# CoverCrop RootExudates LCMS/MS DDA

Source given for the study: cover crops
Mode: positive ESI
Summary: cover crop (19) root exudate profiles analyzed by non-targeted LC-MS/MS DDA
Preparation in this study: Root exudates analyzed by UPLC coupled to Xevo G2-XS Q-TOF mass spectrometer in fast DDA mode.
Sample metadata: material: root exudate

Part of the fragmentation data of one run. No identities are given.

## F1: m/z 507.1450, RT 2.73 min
mass/charge|height
127.047|0.390
147.078|0.350
194.052|0.360
229.073|1.000
229.124|0.390
230.065|0.360
260.089|0.470
279.095|0.670
295.079|0.320
345.147|0.500
345.213|0.340
346.180|0.390
346.196|0.422
357.131|0.510

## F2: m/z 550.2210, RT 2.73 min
mass/charge|height
199.062|0.130
244.153|1.000
245.165|0.145
261.093|0.098
338.134|0.111
388.038|0.096
389.116|0.098
389.150|0.171
389.829|0.088
406.202|0.599
406.227|0.175
407.221|0.166
533.164|0.092
533.202|0.137

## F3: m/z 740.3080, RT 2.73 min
mass/charge|height
236.080|0.333
244.156|1.000
244.167|0.347
245.154|0.319
406.220|0.319
414.158|0.319
420.234|0.430
434.215|0.319
546.256|0.347
583.211|0.569
608.960|0.347
642.177|0.361
668.683|0.333
723.302|0.611

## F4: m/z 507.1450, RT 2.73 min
mass/charge|height
185.054|0.339
199.053|0.278
202.143|0.365
229.065|1.000
229.080|0.792
244.167|0.270
292.024|0.252
298.087|0.287
320.101|0.252
346.207|0.514
349.123|0.409
357.120|0.330
408.116|0.391
464.189|0.357

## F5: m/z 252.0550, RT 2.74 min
mass/charge|height
117.057|0.082
118.064|0.052
120.044|0.257
132.082|0.129
146.061|0.201
159.067|0.107
160.075|0.103
174.055|0.074
175.063|0.167
188.071|1.000
189.073|0.058
203.058|0.077
204.066|0.292
234.076|0.130

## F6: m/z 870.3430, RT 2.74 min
mass/charge|height
374.033|0.205
401.153|0.264
406.195|0.215
406.217|0.469
443.180|0.274
551.147|0.225
564.177|0.225
584.311|0.293
627.189|0.323
701.214|0.215
708.309|0.274
727.156|0.274
789.808|0.235
870.335|1.000

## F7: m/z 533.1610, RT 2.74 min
mass/charge|height
127.041|0.442
129.045|0.221
144.059|0.182
179.044|0.331
212.031|0.565
244.156|0.611
288.072|0.422
301.183|0.652
313.963|0.260
375.117|1.000
375.132|0.461
406.202|0.716
406.218|0.613
406.235|0.319

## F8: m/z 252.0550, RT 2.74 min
mass/charge|height
117.057|0.096
117.062|0.054
118.065|0.100
120.045|0.280
132.079|0.139
146.061|0.284
159.067|0.132
160.075|0.092
175.063|0.286
188.070|1.000
189.077|0.107
203.058|0.087
204.065|0.311
234.076|0.109

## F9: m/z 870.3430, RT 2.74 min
mass/charge|height
127.047|0.482
483.686|0.266
549.218|0.305
564.183|0.285
564.260|0.442
572.004|0.374
621.945|0.325
661.903|0.295
678.416|0.364
688.197|0.816
721.260|0.442
807.244|0.266
853.421|0.285
870.336|1.000

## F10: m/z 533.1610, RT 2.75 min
mass/charge|height
169.050|0.141
234.076|0.157
244.152|0.846
300.162|0.185
301.180|0.165
349.096|0.137
372.162|0.141
375.122|0.259
375.136|0.317
406.200|0.463
406.215|1.000
414.456|0.125
489.115|0.177
498.175|0.157

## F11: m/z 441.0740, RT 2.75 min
mass/charge|height
166.073|0.069
192.041|0.263
193.049|0.290
198.083|0.068
217.076|0.123
227.052|0.076
271.044|0.093
355.106|0.218
366.083|0.097
379.058|0.054
397.111|1.000
397.127|0.214
398.110|0.162
424.189|0.078

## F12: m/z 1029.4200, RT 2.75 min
mass/charge|height
127.034|0.013
127.041|0.016
255.171|0.043
456.680|0.014
613.196|0.016
643.718|0.013
720.184|0.020
723.333|0.024
757.205|0.014
793.720|0.014
859.915|0.014
978.761|0.015
1011.301|0.016
1029.409|1.000

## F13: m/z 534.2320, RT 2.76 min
mass/charge|height
83.044|0.127
100.040|0.120
101.024|0.123
162.078|0.150
244.158|1.000
271.113|0.150
361.956|0.127
375.126|0.160
376.121|0.157
406.203|0.540
406.225|0.207
407.221|0.300
482.134|0.127
515.289|0.147

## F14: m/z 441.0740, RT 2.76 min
mass/charge|height
191.043|0.083
192.040|0.412
193.048|0.204
198.075|0.067
259.095|0.051
271.029|0.087
271.048|0.055
280.129|0.054
324.090|0.092
340.149|0.068
355.096|0.181
366.091|0.096
397.111|1.000
398.117|0.058

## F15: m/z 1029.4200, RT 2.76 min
mass/charge|height
127.035|0.021
256.169|0.020
289.098|0.020
307.114|0.032
577.172|0.019
672.719|0.018
694.750|0.034
780.255|0.019
780.308|0.019
929.948|0.028
959.290|0.021
966.673|0.042
1021.823|0.023
1029.421|1.000

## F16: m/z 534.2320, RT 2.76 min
mass/charge|height
226.149|0.171
227.148|0.210
229.070|0.173
244.155|1.000
245.163|0.216
248.093|0.131
376.144|0.317
381.139|0.156
391.250|0.193
406.199|0.309
406.212|0.618
406.232|0.213
468.212|0.136
475.163|0.128

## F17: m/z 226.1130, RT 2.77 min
mass/charge|height
58.032|0.026
80.052|0.034
83.085|0.036
86.023|0.049
86.030|0.033
98.061|0.043
126.056|0.530
144.065|1.000
145.069|0.057

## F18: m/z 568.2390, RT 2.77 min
mass/charge|height
242.136|0.114
242.147|0.073
306.119|0.043
353.176|0.025
370.188|0.057
388.199|0.369
447.071|0.022
494.158|0.023
520.199|0.031
532.226|0.031
550.250|1.000
551.247|0.269
551.283|0.031
568.240|0.067

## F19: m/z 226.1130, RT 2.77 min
mass/charge|height
80.050|0.036
86.025|0.072
98.058|0.021
98.063|0.059
126.055|0.549
127.059|0.037
144.065|1.000
145.069|0.055

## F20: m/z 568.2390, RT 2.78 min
mass/charge|height
218.082|0.022
242.140|0.126
243.148|0.023
244.157|0.039
388.189|0.041
388.203|0.109
406.204|0.036
430.219|0.021
514.237|0.029
532.262|0.027
550.249|1.000
551.250|0.206
551.276|0.058

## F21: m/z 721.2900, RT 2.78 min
mass/charge|height
85.030|0.014
159.072|0.019
193.133|0.021
223.148|0.016
253.151|0.107
253.165|0.109
343.126|0.014
415.208|0.152
416.212|0.054
423.322|0.022
501.284|0.016
559.245|0.016
560.259|0.014
721.299|1.000

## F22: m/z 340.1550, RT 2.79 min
mass/charge|height
83.061|0.216
109.059|0.126
110.079|0.157
164.112|0.135
207.129|0.208
258.162|0.224
259.149|0.388
276.171|0.396
277.165|0.199
278.187|0.157
279.172|0.157
294.180|1.000
294.193|0.358
295.195|0.176

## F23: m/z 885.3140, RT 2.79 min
mass/charge|height
271.095|0.247
347.723|0.281
399.225|0.222
433.209|0.196
533.188|0.264
634.651|0.315
695.240|1.000
696.245|0.230
724.211|0.205
755.615|0.222
769.005|0.264
786.714|0.341
869.315|0.196
876.390|0.205

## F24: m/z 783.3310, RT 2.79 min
mass/charge|height
127.048|0.028
315.190|0.133
315.215|0.020
396.148|0.026
463.213|0.019
479.358|0.020
541.133|0.019
622.269|0.029
696.272|0.019
702.620|0.017
752.251|0.018
765.287|0.020
768.741|0.015
783.341|1.000

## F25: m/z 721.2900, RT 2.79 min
mass/charge|height
127.036|0.022
145.053|0.031
159.071|0.023
193.138|0.040
253.157|0.143
340.104|0.018
379.166|0.034
406.660|0.025
415.200|0.122
415.214|0.079
444.118|0.024
509.236|0.020
559.252|0.023
721.297|1.000

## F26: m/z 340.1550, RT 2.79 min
mass/charge|height
83.062|0.225
95.058|0.218
95.064|0.153
109.063|0.189
110.074|0.423
121.046|0.140
123.087|0.143
258.153|0.132
258.176|0.283
259.143|0.340
276.172|0.574
294.183|1.000
295.077|0.172
295.184|0.364

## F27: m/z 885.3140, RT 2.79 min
mass/charge|height
217.101|0.029
251.114|0.059
307.099|0.037
365.162|0.031
441.066|0.030
602.059|0.027
695.252|0.073
696.222|0.043
696.245|0.054
782.272|0.063
841.709|0.045
860.796|0.034
868.366|0.031
885.314|1.000

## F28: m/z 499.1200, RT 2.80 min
mass/charge|height
146.066|0.159
174.022|0.169
183.119|0.150
226.210|0.271
307.101|0.358
329.088|0.174
337.175|0.198
355.107|0.198
417.122|0.208
425.137|0.135
437.150|1.000
438.146|0.184
439.142|0.362
482.163|0.247

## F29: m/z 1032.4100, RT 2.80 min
mass/charge|height
163.059|0.023
416.131|0.034
743.376|0.093
750.875|0.028
814.280|0.032
821.156|0.071
842.307|0.035
863.266|0.032
867.994|0.024
983.327|0.028
1014.268|0.041
1023.305|0.028
1025.621|0.051
1032.415|1.000

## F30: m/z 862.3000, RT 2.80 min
mass/charge|height
145.052|0.064
159.063|0.123
249.098|0.083
251.102|0.191
389.097|0.118
393.153|0.123
393.167|0.072
411.133|0.110
420.250|0.078
465.212|0.091
556.185|0.075
626.176|0.072
846.278|0.065
862.309|1.000

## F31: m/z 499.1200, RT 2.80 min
mass/charge|height
126.057|0.257
127.043|0.396
173.082|0.465
241.070|0.307
306.081|0.277
319.139|0.406
338.119|0.436
338.135|0.347
359.339|0.287
437.152|0.673
439.124|1.000
453.157|0.396
469.136|0.297
482.154|0.267

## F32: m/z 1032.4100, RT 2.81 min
mass/charge|height
244.152|0.016
265.125|0.021
307.102|0.026
421.221|0.026
440.157|0.025
715.227|0.014
726.275|0.014
749.139|0.016
867.836|0.014
879.810|0.021
889.234|0.015
1015.435|0.014
1022.862|0.015
1032.413|1.000

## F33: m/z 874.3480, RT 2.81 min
mass/charge|height
159.060|0.055
242.136|0.199
550.247|0.075
555.158|0.082
631.841|0.055
639.087|0.060
745.198|0.116
771.741|0.057
783.724|0.142
853.761|0.057
856.356|0.149
857.376|0.117
859.939|0.062
874.342|1.000

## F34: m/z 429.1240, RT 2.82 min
mass/charge|height
179.087|0.117
189.063|0.302
201.066|0.174
207.078|0.208
231.071|0.147
231.080|0.400
232.077|0.145
249.080|0.259
249.090|0.443
249.103|0.147
250.093|0.117
267.100|1.000
269.069|0.119
328.091|0.137

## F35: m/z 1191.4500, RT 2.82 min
mass/charge|height
97.029|0.743
409.075|0.743
440.137|0.572
463.185|0.572
562.190|0.600
836.338|0.686
846.107|0.572
874.878|0.657
1032.847|1.000
1089.983|0.743
1109.222|0.572
1145.274|0.572
1155.416|1.000
1183.816|0.572

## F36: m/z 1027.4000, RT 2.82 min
mass/charge|height
97.033|0.044
145.055|0.083
159.078|0.044
212.170|0.046
234.072|0.043
251.110|0.052
415.203|0.094
416.155|0.055
431.106|0.082
479.188|0.110
483.062|0.052
700.204|0.089
795.572|0.048
1027.397|1.000

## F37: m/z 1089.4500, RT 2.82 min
mass/charge|height
127.036|0.039
141.065|0.092
144.086|0.088
316.187|0.027
449.178|0.031
513.745|0.029
590.170|0.028
608.394|0.029
836.254|0.060
845.985|0.031
1014.733|0.042
1072.182|0.046
1083.359|0.054
1089.438|1.000

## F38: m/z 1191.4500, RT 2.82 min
mass/charge|height
227.112|0.053
530.178|0.030
664.132|0.047
693.938|0.038
772.516|0.034
803.736|0.034
861.288|0.030
970.284|0.033
1082.351|0.033
1118.625|0.041
1138.719|0.035
1160.855|0.030
1176.622|0.043
1191.434|1.000

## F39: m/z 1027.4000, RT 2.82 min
mass/charge|height
415.200|0.107
433.091|0.065
494.149|0.089
559.799|0.065
607.171|0.068
628.842|0.065
693.893|0.065
707.235|0.065
720.274|0.207
721.314|0.071
721.704|0.068
991.129|0.133
1005.824|0.089
1027.394|1.000

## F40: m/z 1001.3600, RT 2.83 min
mass/charge|height
253.076|0.057
362.117|0.041
362.162|0.039
406.226|0.036
600.724|0.064
650.200|0.043
758.228|0.035
766.792|0.035
767.250|0.045
885.338|0.035
889.231|0.032
959.127|0.033
973.376|0.041
1001.345|1.000

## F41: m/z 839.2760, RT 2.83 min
mass/charge|height
127.035|0.067
159.066|0.102
226.148|0.069
267.096|0.110
388.205|0.069
406.202|0.259
445.102|0.069
451.234|0.084
550.257|0.136
564.153|0.072
589.197|0.072
620.174|0.105
808.255|0.069
839.265|1.000

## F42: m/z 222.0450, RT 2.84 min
mass/charge|height
77.039|0.117
91.056|0.158
118.069|0.153
120.048|0.159
146.062|0.394
148.033|0.119
160.120|0.140
162.054|0.178
162.064|0.165
175.063|1.000
176.058|0.135
186.982|0.176
191.062|0.357
204.070|0.225

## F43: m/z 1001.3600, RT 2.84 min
mass/charge|height
594.214|0.073
604.184|0.056
617.115|0.052
625.210|0.066
659.196|0.087
749.159|0.120
750.548|0.052
754.277|0.054
800.810|0.063
885.321|0.056
895.265|0.054
983.463|0.070
992.304|0.061
1001.347|1.000

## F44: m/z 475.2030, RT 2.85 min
mass/charge|height
189.031|0.159
244.156|0.152
253.149|0.360
253.168|0.303
267.172|0.195
277.155|0.202
313.099|0.182
313.175|1.000
313.187|0.225
331.076|0.169
421.125|0.234
430.182|0.143
458.203|0.140
458.256|0.260

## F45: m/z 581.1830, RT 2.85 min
mass/charge|height
143.033|0.438
197.969|0.609
218.046|0.422
234.048|0.625
254.070|0.578
255.041|0.375
282.175|0.391
326.110|0.375
350.115|0.375
467.250|1.000
522.180|0.500
550.158|0.438
563.252|0.640
564.162|0.500

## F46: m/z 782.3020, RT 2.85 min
mass/charge|height
244.156|0.098
281.121|0.034
315.201|0.041
355.122|0.028
406.210|0.404
407.202|0.046
445.160|0.029
477.136|0.033
477.152|0.035
506.213|0.049
516.921|0.031
536.195|0.059
755.316|0.037
782.308|1.000

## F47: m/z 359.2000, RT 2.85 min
mass/charge|height
86.097|0.283
143.027|0.233
152.047|0.122
158.099|0.142
196.146|0.192
214.073|0.142
254.179|1.000
256.193|0.183
295.114|0.145
296.200|0.151
324.193|0.122
324.210|0.166
325.200|0.166
342.104|0.203

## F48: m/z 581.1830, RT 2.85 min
mass/charge|height
144.079|0.726
157.051|0.608
161.094|0.667
170.086|0.804
195.114|0.627
265.092|0.608
268.006|0.588
355.102|0.922
382.254|0.726
403.814|0.667
435.143|0.608
527.193|1.000
563.242|0.627
581.174|0.863

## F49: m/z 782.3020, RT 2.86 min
mass/charge|height
159.069|0.065
211.004|0.057
244.156|0.072
405.182|0.040
406.209|0.192
435.161|0.060
471.141|0.042
475.208|0.040
475.239|0.040
477.167|0.062
477.241|0.042
621.252|0.102
682.707|0.075
782.310|1.000

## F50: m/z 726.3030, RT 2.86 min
mass/charge|height
91.044|0.074
244.158|0.250
267.104|0.135
385.132|0.077
406.191|0.105
420.221|1.000
421.220|0.304
463.146|0.133
519.062|0.079
523.099|0.079
550.236|0.117
574.659|0.120
647.240|0.071
726.305|0.323

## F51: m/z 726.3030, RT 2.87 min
mass/charge|height
127.039|0.524
159.059|0.220
178.126|0.232
245.161|0.189
320.136|0.305
377.146|0.195
378.090|0.238
406.192|0.232
407.203|0.201
420.229|1.000
564.258|0.253
597.231|0.256
663.056|0.207
709.340|0.262

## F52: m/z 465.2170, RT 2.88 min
mass/charge|height
115.045|0.142
214.027|0.304
246.086|0.110
285.124|0.209
285.174|0.228
285.186|0.303
286.184|0.110
303.132|0.440
303.195|1.000
304.137|0.113
304.186|0.148
342.056|0.183
409.129|0.102
449.259|0.136

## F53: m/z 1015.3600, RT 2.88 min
mass/charge|height
97.032|0.051
145.060|0.038
217.101|0.037
498.133|0.028
519.184|0.052
685.211|0.035
750.306|0.038
821.278|0.056
839.328|0.090
871.309|0.094
904.296|0.028
975.917|0.033
1007.872|0.024
1015.345|1.000

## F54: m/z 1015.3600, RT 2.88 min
mass/charge|height
240.144|0.034
325.122|0.040
327.156|0.037
332.074|0.033
530.216|0.033
631.584|0.042
709.234|0.049
735.492|0.043
754.704|0.094
762.221|0.040
782.241|0.049
850.108|0.033
984.203|0.036
1015.345|1.000

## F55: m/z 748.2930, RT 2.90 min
mass/charge|height
215.188|0.015
237.138|0.022
241.205|0.012
269.115|0.027
280.106|0.014
281.112|0.021
437.384|0.023
442.209|0.095
442.222|0.044
443.166|0.026
618.463|0.019
705.268|0.014
731.374|0.014
748.301|1.000

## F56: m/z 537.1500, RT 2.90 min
mass/charge|height
190.056|0.062
213.068|1.000
214.066|0.174
214.077|0.181
251.098|0.037
279.102|0.064
286.066|0.046
288.070|0.046
319.153|0.099
323.185|0.047
353.002|0.061
375.124|0.035
475.122|0.036
519.188|0.059

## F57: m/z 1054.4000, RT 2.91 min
mass/charge|height
551.696|0.021
585.244|0.021
586.149|0.019
645.275|0.020
659.228|0.022
725.259|0.026
741.695|0.025
748.308|0.033
878.103|0.050
906.187|0.021
955.226|0.021
1037.073|0.019
1046.471|0.029
1054.403|1.000

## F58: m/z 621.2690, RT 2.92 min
mass/charge|height
199.105|0.055
223.155|0.072
235.067|0.066
249.098|0.129
281.039|0.066
315.194|1.000
316.194|0.052
345.059|0.068
369.079|0.072
421.121|0.146
427.180|0.076
428.149|0.055
461.158|0.055
601.608|0.055

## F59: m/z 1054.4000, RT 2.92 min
mass/charge|height
163.060|0.036
198.064|0.023
267.105|0.029
281.111|0.021
396.103|0.034
427.150|0.031
547.180|0.037
584.100|0.031
681.178|0.021
892.839|0.040
926.960|0.023
1034.859|0.023
1048.647|0.023
1054.401|1.000

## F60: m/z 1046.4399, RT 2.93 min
mass/charge|height
376.047|0.078
377.129|0.068
420.217|0.085
452.111|0.059
569.078|0.085
594.517|0.103
654.167|0.080
666.216|0.061
857.143|0.056
984.341|0.096
1022.960|0.073
1037.832|0.059
1038.269|0.056
1046.429|1.000

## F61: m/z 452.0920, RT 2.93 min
mass/charge|height
98.061|0.215
111.048|0.266
142.090|0.464
162.053|0.249
174.079|0.232
211.138|0.335
278.058|0.240
287.086|0.257
290.066|0.339
290.079|1.000
290.154|0.266
305.222|0.215
307.074|0.369
323.101|0.292

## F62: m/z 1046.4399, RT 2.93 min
mass/charge|height
112.045|0.099
250.080|0.095
307.090|0.142
356.197|0.109
406.212|0.213
420.226|0.114
434.190|0.161
727.329|0.237
740.377|0.099
848.248|0.128
849.253|0.123
894.286|0.166
943.236|0.142
1046.454|1.000

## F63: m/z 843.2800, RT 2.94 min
mass/charge|height
127.037|0.111
127.043|0.074
145.054|0.119
211.082|0.105
213.063|0.239
213.073|1.000
214.070|0.114
253.067|0.108
322.164|0.077
375.127|0.082
504.140|0.108
583.166|0.074
799.307|0.125
843.279|0.816

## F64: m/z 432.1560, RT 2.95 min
mass/charge|height
128.083|0.021
144.064|0.052
245.091|0.040
245.104|0.174
390.960|0.020
391.158|1.000
392.163|0.148

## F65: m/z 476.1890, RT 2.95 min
mass/charge|height
144.069|0.136
148.084|0.049
162.075|0.141
194.088|0.062
212.060|0.086
244.157|1.000
245.156|0.055
245.172|0.051
286.084|0.088
288.118|0.047
358.129|0.063
387.667|0.052
441.183|0.065
459.223|0.053

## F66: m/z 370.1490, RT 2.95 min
mass/charge|height
104.991|0.360
114.090|0.243
129.102|1.000
129.112|0.169
130.032|0.462
153.070|0.138
160.074|0.138
187.069|0.132
227.169|0.160
227.179|0.144
252.087|0.222
278.177|0.506
282.090|0.164
352.171|0.170

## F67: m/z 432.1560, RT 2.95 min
mass/charge|height
127.044|0.024
147.089|0.029
205.054|0.028
229.117|0.023
244.155|0.028
245.099|0.265
273.168|0.020
307.123|0.046
309.097|0.042
350.114|0.021
391.158|1.000
392.157|0.134
392.171|0.069
397.106|0.022

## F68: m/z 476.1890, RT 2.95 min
mass/charge|height
127.034|0.067
127.043|0.080
144.066|0.226
145.075|0.078
162.074|0.107
162.084|0.106
226.120|0.061
229.169|0.061
244.154|1.000
245.171|0.077
297.094|0.053
432.246|0.051
447.089|0.104
470.282|0.054

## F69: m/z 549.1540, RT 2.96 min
mass/charge|height
226.144|1.000
227.146|0.291
244.156|0.255
320.131|0.270
329.053|0.248
341.082|0.454
387.123|0.390
388.222|0.333
389.116|0.291
406.208|0.333
436.281|0.298
488.137|0.482
502.146|0.454
533.216|0.355

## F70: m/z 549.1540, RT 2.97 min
mass/charge|height
115.021|0.290
124.039|0.430
127.044|0.271
226.144|0.816
244.156|0.813
244.164|0.469
287.189|0.439
291.105|0.243
357.120|0.327
369.129|0.262
388.099|1.000
404.470|0.271
515.220|0.477
520.213|0.262

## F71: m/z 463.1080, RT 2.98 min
mass/charge|height
129.107|0.205
142.052|0.205
145.048|0.349
158.070|0.250
167.066|0.205
197.116|0.212
209.057|0.220
219.074|0.326
254.052|0.197
295.005|0.242
301.080|0.408
302.082|0.235
378.166|1.000
417.131|0.227

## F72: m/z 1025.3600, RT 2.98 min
mass/charge|height
251.108|1.000
252.099|0.225
253.072|0.119
395.145|0.119
413.154|0.536
557.192|0.158
566.156|0.165
719.231|0.191
719.262|0.338
720.247|0.127
720.264|0.259
755.278|0.165
840.266|0.113
1025.356|0.352

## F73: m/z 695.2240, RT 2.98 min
mass/charge|height
97.030|0.064
185.097|0.075
227.139|0.099
390.230|0.078
420.125|0.064
428.119|0.088
487.372|0.064
493.029|0.121
519.164|0.075
533.191|0.115
552.185|0.070
565.272|0.064
677.182|0.070
695.220|1.000

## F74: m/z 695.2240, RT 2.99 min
mass/charge|height
69.038|0.099
193.054|0.091
227.106|0.103
331.113|0.111
371.183|0.131
460.740|0.107
466.657|0.095
488.197|0.107
495.134|0.107
504.166|0.107
537.836|0.091
549.189|0.091
633.116|0.119
695.223|1.000

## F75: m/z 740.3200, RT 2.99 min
mass/charge|height
95.062|0.092
97.027|0.153
147.047|0.104
174.036|0.116
244.148|0.149
244.160|0.148
420.223|0.971
421.225|0.343
436.265|0.110
578.280|0.107
590.179|0.239
649.178|0.086
710.741|0.122
740.328|1.000

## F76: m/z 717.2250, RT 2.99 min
mass/charge|height
146.059|0.136
233.099|0.132
249.087|1.000
249.103|0.132
251.092|0.110
251.119|0.128
406.116|0.098
411.140|0.173
411.156|0.134
412.150|0.134
486.119|0.098
515.167|0.124
555.200|0.202
555.224|0.157

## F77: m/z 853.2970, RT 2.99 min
mass/charge|height
239.151|0.063
241.071|0.029
270.118|0.037
307.133|0.039
316.184|0.025
406.192|0.034
533.183|0.032
534.096|0.027
544.746|0.027
616.120|0.044
678.755|0.029
814.356|0.045
843.264|0.027
853.302|1.000

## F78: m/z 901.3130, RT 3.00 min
mass/charge|height
145.039|0.026
204.084|0.043
211.066|0.052
307.102|0.047
349.100|0.045
555.171|0.033
556.132|0.028
685.188|0.028
778.573|0.036
864.696|0.039
884.329|0.032
892.250|0.028
894.269|0.040
901.318|1.000

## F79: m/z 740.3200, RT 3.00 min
mass/charge|height
196.080|0.135
244.157|1.000
420.225|0.941
421.231|0.165
456.223|0.138
477.168|0.119
516.731|0.131
549.198|0.211
589.140|0.119
590.872|0.227
640.175|0.150
659.145|0.169
663.457|0.238
671.792|0.223

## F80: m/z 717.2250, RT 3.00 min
mass/charge|height
127.035|0.075
145.047|0.071
215.077|0.079
249.088|1.000
249.098|0.346
249.112|0.103
250.100|0.175
251.097|0.083
271.075|0.083
344.198|0.077
411.143|0.537
413.168|0.075
530.268|0.079
555.189|0.127

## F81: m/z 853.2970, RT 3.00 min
mass/charge|height
253.072|0.057
257.069|0.043
294.089|0.066
295.997|0.051
361.103|0.045
383.159|0.070
423.186|0.045
547.676|0.053
605.259|0.043
619.619|0.051
801.835|0.051
817.352|0.100
839.827|0.045
853.299|1.000

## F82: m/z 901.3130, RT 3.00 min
mass/charge|height
130.053|0.072
145.046|0.054
307.115|0.060
356.110|0.048
571.647|0.044
595.237|0.044
649.190|0.046
657.312|0.108
748.229|0.074
748.805|0.090
757.353|0.090
866.222|0.050
893.317|0.048
901.320|1.000

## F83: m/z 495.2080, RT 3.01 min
mass/charge|height
91.059|0.196
103.039|0.168
103.048|0.220
137.072|0.176
145.048|0.226
209.082|0.164
315.175|0.204
315.191|0.160
316.175|0.208
350.137|0.368
410.192|0.144
477.230|1.000
478.217|0.292
488.229|0.284

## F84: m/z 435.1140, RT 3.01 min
mass/charge|height
97.029|0.474
109.034|0.614
142.131|1.000
146.988|0.491
188.076|0.456
200.976|0.632
269.058|0.614
280.173|0.702
346.082|0.579
372.191|0.772
373.115|0.456
377.115|0.667
418.146|0.614
418.211|0.526

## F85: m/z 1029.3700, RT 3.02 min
mass/charge|height
127.043|0.018
213.067|0.016
391.115|0.019
585.191|0.019
708.598|0.032
715.760|0.017
801.013|0.019
814.201|0.018
850.751|0.024
863.293|0.032
974.293|0.029
1004.510|0.019
1020.316|0.019
1029.368|1.000

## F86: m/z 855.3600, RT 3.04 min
mass/charge|height
239.092|0.015
249.082|0.023
388.067|0.015
388.203|0.014
426.111|0.014
439.225|0.019
488.706|0.014
543.781|0.019
578.175|0.013
578.221|0.019
846.854|0.019
847.777|0.019
848.230|0.015
855.357|1.000

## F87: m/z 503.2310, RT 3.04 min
mass/charge|height
134.044|0.472
228.052|0.371
244.092|0.427
250.033|0.528
251.173|1.000
255.054|0.562
258.081|0.483
264.177|0.348
324.223|0.393
337.119|0.337
342.061|0.842
393.132|0.460
460.260|0.337
467.191|0.326

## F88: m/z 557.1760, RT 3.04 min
mass/charge|height
125.027|0.167
127.048|0.126
233.096|0.201
234.073|0.080
249.092|0.095
251.102|1.000
252.104|0.097
330.080|0.083
339.129|0.087
396.128|0.083
459.190|0.124
477.152|0.090
491.154|0.085
557.182|0.099

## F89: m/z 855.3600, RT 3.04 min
mass/charge|height
145.060|0.021
187.060|0.017
253.073|0.035
361.029|0.015
378.159|0.012
444.406|0.012
573.094|0.012
576.115|0.012
595.003|0.013
622.772|0.015
645.142|0.027
684.700|0.039
693.804|0.013
855.357|1.000

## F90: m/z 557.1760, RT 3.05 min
mass/charge|height
127.040|0.098
141.055|0.066
187.108|0.075
215.086|0.139
230.122|0.080
233.087|0.145
249.086|0.077
251.103|1.000
251.115|0.459
254.058|0.077
305.093|0.070
325.125|0.145
378.124|0.091
413.160|0.105

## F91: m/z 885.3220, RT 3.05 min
mass/charge|height
331.084|0.034
352.311|0.034
538.122|0.032
606.085|0.029
616.282|0.032
732.228|0.049
758.205|0.029
780.273|0.035
791.697|0.031
854.238|0.070
856.542|0.065
867.314|0.060
873.913|0.029
885.324|1.000
